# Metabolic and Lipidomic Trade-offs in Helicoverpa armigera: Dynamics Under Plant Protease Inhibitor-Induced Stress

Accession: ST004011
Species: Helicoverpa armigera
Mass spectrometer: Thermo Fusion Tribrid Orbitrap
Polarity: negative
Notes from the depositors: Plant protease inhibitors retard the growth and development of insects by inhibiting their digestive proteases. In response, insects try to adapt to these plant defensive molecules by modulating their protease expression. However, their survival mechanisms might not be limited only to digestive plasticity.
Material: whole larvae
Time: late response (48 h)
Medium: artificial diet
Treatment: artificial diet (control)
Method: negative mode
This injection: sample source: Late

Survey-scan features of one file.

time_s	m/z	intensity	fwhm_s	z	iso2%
63	357.265	5.5e4	18	1	-
63	273.208	5.4e4	11	-	-
63	578.311	5.2e4	13	1	-
63	437.255	4.9e4	21	1	-
63	253.145	4.6e4	13	-	-
63	704.488	3.4e4	7	-	-
63	479.266	3.1e4	20	-	-
63	331.192	2.4e4	11	-	-
63	325.164	2.0e4	11	-	-
63	686.476	1.9e4	9	-	-
63	419.277	1.9e4	11	-	-
63	353.234	1.7e4	29	-	-
63	446.313	1.7e4	11	-	-
63	393.191	1.6e4	23	-	-
63	533.197	1.4e4	13	-	-
63	543.281	1.3e4	18	-	-
63	539.325	1.2e4	18	-	-
63	267.161	1.1e4	23	-	-
63	396.209	9.6e3	9	-	-
63	617.158	9.6e3	7	-	-
65	467.266	9.1e4	11	1	-
65	375.053	8.5e4	9	-	-
65	392.258	7.3e4	11	1	30
65	297.208	6.8e4	16	1	-
65	516.264	5.7e4	13	1	-
65	725.486	5.5e4	9	1	-
65	374.245	5.0e4	11	-	-
65	512.233	4.7e4	13	1	-
65	271.192	4.5e4	14	-	-
65	497.313	4.4e4	22	1	-
65	439.271	3.2e4	25	1	-
65	399.203	3.0e4	18	-	-
65	485.313	2.9e4	25	-	-
65	405.250	2.7e4	23	-	-
65	331.113	2.4e4	18	-	-
65	717.518	1.9e4	7	-	-
65	541.340	1.6e4	18	-	-
65	581.370	1.5e4	14	-	-
65	399.192	1.5e4	7	-	-
65	532.234	1.5e4	9	-	-
